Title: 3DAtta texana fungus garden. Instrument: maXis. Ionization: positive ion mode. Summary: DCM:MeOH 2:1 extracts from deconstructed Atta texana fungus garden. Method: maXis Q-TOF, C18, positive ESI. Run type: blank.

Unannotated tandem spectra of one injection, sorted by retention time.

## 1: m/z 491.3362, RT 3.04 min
229.178 100, 136.090 41, 235.164 11, 251.142 7, 293.096 7
346.200 6, 184.169 6, 338.655 6, 190.151 6, 304.035 5
267.145 5, 307.130 5, 309.122 5, 183.041 5

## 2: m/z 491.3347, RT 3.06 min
229.179 100, 136.089 35, 230.180 18, 183.161 13, 236.171 12
290.175 12, 235.171 11, 119.067 8, 250.134 8, 317.719 7
167.081 7, 235.128 7, 274.060 6, 291.181 6

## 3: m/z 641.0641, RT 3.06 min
602.078 100, 261.123 29, 413.299 22, 582.077 20, 540.230 18
334.017 17, 396.096 17, 349.042 17, 102.073 16, 402.127 16
252.998 16, 220.128 16, 542.228 15, 319.135 15

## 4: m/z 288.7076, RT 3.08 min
223.178 100, 251.176 50, 110.083 41, 138.082 15, 116.080 14
178.153 13, 165.151 13, 191.126 10, 122.116 9, 110.104 9
251.072 9, 211.190 8, 250.873 7, 207.073 7

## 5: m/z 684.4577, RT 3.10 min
230.137 100, 243.158 81, 356.253 44, 622.099 27, 215.161 22
185.181 10, 231.141 9, 329.215 7, 182.107 6, 244.164 6
343.246 6, 357.262 5, 216.170 5, 540.278 5

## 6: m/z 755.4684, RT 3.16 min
229.179 100, 212.126 68, 440.291 52, 622.093 30, 423.274 21
441.290 20, 244.155 16, 226.145 15, 343.232 15, 309.177 15
396.268 14, 167.102 14, 184.123 14, 230.178 13

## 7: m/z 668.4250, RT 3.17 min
622.092 100, 229.176 68, 212.124 36, 440.296 21, 623.095 18
540.056 10, 201.146 9, 326.201 9, 230.180 9, 184.129 8
195.093 6, 441.300 6, 478.032 5, 213.131 5

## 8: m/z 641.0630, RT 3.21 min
602.079 100, 405.189 24, 601.202 18, 455.141 17, 641.062 17
255.107 16, 356.159 16, 191.120 16, 349.035 15, 579.208 15
211.152 14, 365.145 14, 507.184 14, 380.196 14

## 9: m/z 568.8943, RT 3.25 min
230.136 100, 226.142 24, 468.289 24, 213.109 17, 339.234 17
231.142 10, 438.328 7, 129.118 7, 440.297 6, 232.156 5
422.285 5, 243.160 5, 469.297 4, 484.339 4

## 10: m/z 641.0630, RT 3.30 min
602.083 100, 641.069 30, 603.082 18, 317.230 14, 444.126 13
405.303 11, 279.122 11, 546.292 11, 405.980 11, 311.019 10
225.132 10, 332.173 10, 518.049 10, 229.183 10

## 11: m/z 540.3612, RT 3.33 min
215.163 100, 200.160 75, 183.171 32, 216.162 26, 183.126 23
314.147 18, 195.139 18, 309.235 15, 228.153 14, 295.214 14
440.299 12, 322.964 12, 155.135 12, 195.096 12

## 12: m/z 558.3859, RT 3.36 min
360.226 100, 263.166 94, 361.229 15, 264.172 12, 199.172 8
171.165 8, 438.757 5, 396.226 5, 315.079 4, 284.126 4
362.224 4, 167.138 4, 314.212 4, 217.147 4

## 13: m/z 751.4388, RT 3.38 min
489.282 100, 263.165 69, 751.430 59, 233.155 52, 261.154 49
490.286 45, 169.151 42, 326.199 36, 209.114 35, 360.228 34
197.149 26, 622.091 26, 461.284 17, 166.101 16

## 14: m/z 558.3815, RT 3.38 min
263.164 100, 360.224 72, 361.236 15, 166.106 9, 307.195 8
183.130 8, 315.226 8, 265.161 8, 130.100 8, 171.170 8
548.266 8, 189.086 8, 364.283 7, 264.166 7

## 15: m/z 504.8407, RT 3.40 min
230.138 100, 226.142 46, 213.109 30, 468.287 24, 339.239 23
101.083 17, 265.161 16, 242.177 16, 325.210 15, 245.174 14
410.317 13, 469.299 12, 167.098 12, 237.134 11

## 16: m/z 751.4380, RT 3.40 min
263.166 100, 489.284 89, 751.435 47, 261.151 40, 233.148 33
490.281 27, 622.091 27, 360.229 26, 326.204 22, 342.214 21
170.158 17, 166.105 16, 197.149 14, 327.218 13

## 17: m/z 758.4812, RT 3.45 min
344.217 100, 588.362 32, 227.127 30, 217.154 19, 345.221 16
589.362 16, 758.487 13, 199.128 12, 245.150 11, 491.302 9
229.144 7, 268.195 7, 247.155 6, 622.083 6

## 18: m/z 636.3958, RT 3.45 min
233.153 100, 261.151 66, 376.230 33, 261.184 21, 279.163 19
120.099 15, 234.154 11, 377.227 9, 262.153 9, 358.251 7
493.333 7, 101.120 7, 363.186 7, 375.129 7

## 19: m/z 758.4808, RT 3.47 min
344.216 100, 588.362 34, 227.126 34, 217.155 22, 345.219 17
245.153 17, 589.364 12, 199.127 9, 268.192 9, 229.142 8
758.482 8, 491.304 7, 247.153 6, 387.273 5

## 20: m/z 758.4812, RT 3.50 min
344.216 100, 345.217 21, 588.367 20, 227.124 17, 245.153 13
268.193 11, 199.126 10, 217.156 10, 622.080 8, 229.145 8
491.297 8, 387.282 7, 589.365 7, 471.278 6

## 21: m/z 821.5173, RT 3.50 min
215.161 100, 409.247 72, 169.153 70, 437.245 47, 550.341 47
272.191 41, 338.177 28, 438.250 27, 607.368 22, 155.099 19
551.333 17, 385.277 15, 581.418 15, 582.415 14

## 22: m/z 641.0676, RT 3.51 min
602.082 100, 641.063 36, 109.075 23, 394.022 22, 223.114 20
140.088 19, 323.095 18, 319.049 17, 193.105 16, 629.296 16
364.239 16, 150.153 15, 317.134 15, 333.899 15

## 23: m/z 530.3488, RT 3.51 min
229.177 100, 155.098 48, 127.100 34, 230.182 14, 284.167 6
274.180 6, 183.170 5, 217.154 5, 120.092 4, 302.179 4
245.154 3, 285.168 3, 132.113 2, 256.169 2

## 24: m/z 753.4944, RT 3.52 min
215.159 100, 653.429 40, 226.145 21, 655.435 20, 453.297 19
425.293 19, 331.196 15, 618.400 14, 341.197 14, 620.405 14
636.398 14, 635.429 13, 637.405 12, 216.165 12

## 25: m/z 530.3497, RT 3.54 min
229.179 100, 127.101 41, 155.098 34, 284.169 19, 230.180 16
132.117 8, 285.174 7, 195.130 6, 127.123 6, 120.092 6
414.122 6, 173.027 5, 242.952 5, 128.098 5

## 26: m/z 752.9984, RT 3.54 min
653.420 100, 215.161 67, 453.292 30, 340.194 28, 635.415 24
226.143 22, 654.424 21, 540.326 20, 638.414 18, 622.095 18
636.399 18, 425.287 15, 620.389 15, 409.275 14

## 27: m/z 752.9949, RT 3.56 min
215.161 100, 453.286 42, 226.141 23, 622.086 20, 653.425 17
654.441 16, 316.214 14, 340.193 14, 382.246 13, 636.388 12
537.341 11, 540.314 11, 440.295 11, 183.172 11

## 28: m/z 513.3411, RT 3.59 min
245.138 100, 171.169 31, 455.302 27, 342.220 17, 427.312 12
456.306 12, 247.160 10, 472.340 10, 487.330 9, 172.167 9
428.322 8, 358.244 8, 246.138 8, 343.214 8

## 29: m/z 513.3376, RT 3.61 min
245.139 100, 455.308 35, 472.339 26, 342.213 21, 217.156 18
171.170 17, 227.128 13, 120.095 12, 246.151 11, 199.165 10
358.242 8, 427.312 8, 486.327 8, 453.258 8

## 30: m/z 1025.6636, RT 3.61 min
827.509 100, 828.510 66, 1025.656 64, 781.532 58, 583.378 47
782.532 31, 373.207 20, 584.384 19, 455.312 18, 829.526 17
342.220 9, 245.144 8, 456.321 8, 784.544 8

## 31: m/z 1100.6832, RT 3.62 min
594.381 100, 1100.683 92, 838.526 30, 595.386 20, 365.256 17
609.384 13, 839.513 12, 839.572 11, 230.138 11, 252.161 11
245.158 11, 609.421 11, 840.528 10, 269.198 10

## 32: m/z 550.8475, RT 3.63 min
230.137 100, 337.256 38, 235.169 29, 136.089 22, 213.111 20
231.141 15, 245.154 14, 240.193 13, 365.263 13, 183.170 12
252.159 11, 155.101 11, 217.154 10, 366.256 10

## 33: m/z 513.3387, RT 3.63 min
245.140 100, 120.095 69, 199.167 40, 455.310 37, 427.307 26
171.163 23, 246.138 22, 358.247 21, 343.214 15, 486.309 15
255.136 14, 265.172 14, 314.214 13, 342.210 13

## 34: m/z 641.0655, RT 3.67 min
602.076 100, 641.074 30, 603.078 18, 351.218 17, 623.083 16
133.004 15, 229.184 15, 167.127 15, 175.064 15, 334.020 14
522.103 14, 187.084 14, 394.972 14, 247.000 13

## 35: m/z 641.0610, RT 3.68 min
602.077 100, 641.056 59, 603.091 27, 377.041 27, 431.167 24
367.207 24, 518.055 23, 441.232 22, 540.055 21, 622.110 20
464.232 18, 373.018 18, 450.734 18, 624.814 18

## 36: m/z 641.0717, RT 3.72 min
602.087 100, 348.171 22, 411.106 21, 582.070 20, 263.003 18
407.101 18, 536.898 17, 608.295 16, 404.241 16, 641.072 16
380.189 16, 407.368 15, 229.105 15, 420.088 15

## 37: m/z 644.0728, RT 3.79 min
644.072 100, 518.047 16, 602.071 16, 306.068 15, 638.033 11
582.069 10, 352.161 8, 385.084 8, 587.782 8, 366.940 8
456.066 8, 229.146 8, 246.946 8, 425.126 7

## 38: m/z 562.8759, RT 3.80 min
344.218 100, 227.126 57, 199.128 52, 171.166 48, 455.314 42
342.216 29, 245.150 25, 472.341 20, 199.162 19, 555.378 18
118.099 17, 456.306 16, 326.199 15, 217.158 14

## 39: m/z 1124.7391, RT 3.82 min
1124.739 100, 926.599 88, 781.534 63, 927.596 61, 583.382 43
782.535 24, 472.287 22, 928.595 18, 584.394 17, 653.476 16
555.390 15, 344.215 13, 227.125 12, 455.328 11

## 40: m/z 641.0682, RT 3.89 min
602.091 100, 603.088 19, 540.058 15, 434.968 10, 355.200 9
342.958 9, 502.252 9, 339.180 9, 286.903 8, 223.109 8
345.070 8, 485.580 8, 435.313 8, 447.133 8

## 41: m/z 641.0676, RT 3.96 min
602.084 100, 221.152 21, 631.064 20, 489.155 18, 126.002 17
603.089 17, 335.672 17, 585.089 17, 641.066 16, 171.983 15
258.126 14, 454.914 13, 385.005 13, 625.067 13

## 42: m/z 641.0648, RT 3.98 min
602.078 100, 347.322 17, 243.112 16, 332.036 16, 295.161 16
231.073 16, 317.121 15, 415.925 15, 303.222 15, 437.003 14
201.076 13, 501.332 13, 397.082 13, 440.755 13

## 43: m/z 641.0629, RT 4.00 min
602.084 100, 603.073 42, 315.668 21, 522.821 21, 582.077 20
430.041 19, 265.167 19, 395.325 18, 542.387 18, 598.108 18
623.084 18, 227.146 18, 349.195 18, 281.157 17

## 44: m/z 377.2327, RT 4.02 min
135.093 100, 209.138 49, 136.099 24, 210.143 11, 375.249 11
95.062 7, 161.070 7, 211.152 6, 257.136 6, 195.124 6
171.133 6, 206.054 6, 245.082 6, 107.058 5

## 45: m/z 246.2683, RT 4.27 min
246.267 100, 228.255 18, 133.009 9, 184.228 9, 102.109 8
143.100 8, 232.081 8, 107.061 8, 136.133 8, 141.000 7
230.021 7, 137.083 7, 145.078 7, 209.066 7

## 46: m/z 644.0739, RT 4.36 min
644.080 100, 209.139 37, 602.083 23, 312.214 15, 135.098 14
602.119 13, 247.123 13, 165.067 12, 341.141 12, 455.089 11
281.094 11, 398.070 11, 608.408 10, 335.202 10

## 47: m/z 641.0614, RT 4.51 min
602.084 100, 582.062 19, 267.167 16, 253.172 15, 313.201 15
456.064 15, 307.164 15, 149.112 14, 448.286 13, 284.111 13
530.140 13, 150.076 13, 403.336 13, 545.063 12

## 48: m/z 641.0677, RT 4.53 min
602.084 100, 167.122 27, 599.210 25, 127.104 22, 414.044 22
582.062 22, 128.091 20, 261.082 20, 379.212 20, 315.201 20
210.045 20, 494.925 20, 126.079 19, 202.202 19

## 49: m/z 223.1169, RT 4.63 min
209.032 100, 191.021 75, 115.066 32, 171.050 26, 105.082 25
194.997 25, 95.059 24, 123.049 23, 207.059 21, 137.073 20
145.115 20, 109.078 20, 141.106 19, 208.049 18

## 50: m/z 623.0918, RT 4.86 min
623.091 100, 540.057 95, 478.035 38, 558.069 32, 394.008 23
456.034 21, 476.038 21, 414.019 15, 416.012 14, 541.060 13
331.986 13, 458.029 8, 351.994 8, 289.971 7

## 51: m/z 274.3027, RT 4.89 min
274.301 100, 256.288 20, 106.098 10, 257.294 3, 209.094 3
230.274 2, 123.140 2, 142.089 2, 102.101 2, 173.168 2
256.194 2, 136.092 1, 139.092 1, 209.055 1

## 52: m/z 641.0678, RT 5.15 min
602.086 100, 540.044 35, 277.141 33, 603.077 33, 623.089 31
285.135 27, 265.726 26, 212.111 26, 164.985 26, 274.101 26
183.010 25, 588.417 25, 453.178 25, 639.049 25

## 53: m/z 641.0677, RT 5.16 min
602.084 100, 151.125 38, 639.435 37, 133.118 31, 641.063 30
613.064 28, 585.030 25, 603.078 24, 236.185 24, 173.045 24
331.243 23, 351.220 23, 133.092 22, 639.229 22

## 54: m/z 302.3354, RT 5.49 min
302.335 100, 284.323 14, 258.307 7, 281.135 6, 158.130 6
137.107 6, 285.328 6, 241.096 6, 121.076 5, 271.098 5
145.120 5, 235.027 5, 159.094 5, 221.136 5

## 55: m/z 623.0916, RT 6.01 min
623.092 100, 540.058 92, 478.036 35, 558.071 30, 394.008 23
476.039 22, 456.032 18, 416.012 13, 414.018 12, 541.064 11
331.986 11, 351.994 7, 269.963 6, 329.994 6

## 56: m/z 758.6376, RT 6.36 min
184.092 100, 758.638 12, 185.094 12, 573.540 10, 755.571 9
575.563 9, 576.559 8, 431.278 8, 574.553 6, 170.094 5
429.357 5, 471.356 5, 259.116 5, 357.256 4

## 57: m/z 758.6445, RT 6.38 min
184.093 100, 575.564 15, 185.098 15, 573.553 11, 574.541 9
576.569 7, 95.099 4, 309.200 4, 123.096 4, 350.310 4
125.011 4, 541.820 4, 109.111 4, 320.221 4

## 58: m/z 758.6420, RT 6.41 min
184.093 100, 575.560 32, 573.553 19, 185.097 11, 576.562 9
574.547 7, 313.204 7, 147.134 7, 317.207 7, 159.132 6
623.459 6, 285.213 6, 756.586 6, 348.295 6

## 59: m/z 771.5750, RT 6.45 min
184.092 100, 387.291 29, 771.569 20, 769.565 14, 495.396 13
287.173 12, 260.213 12, 249.161 12, 343.262 11, 99.094 11
769.406 11, 125.018 10, 753.569 10, 396.058 10

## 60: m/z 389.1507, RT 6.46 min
225.067 100, 299.093 38, 223.085 27, 226.067 20, 227.044 13
227.063 13, 207.052 12, 281.078 12, 208.058 9, 300.096 9
224.088 6, 209.033 6, 285.034 5, 167.070 5
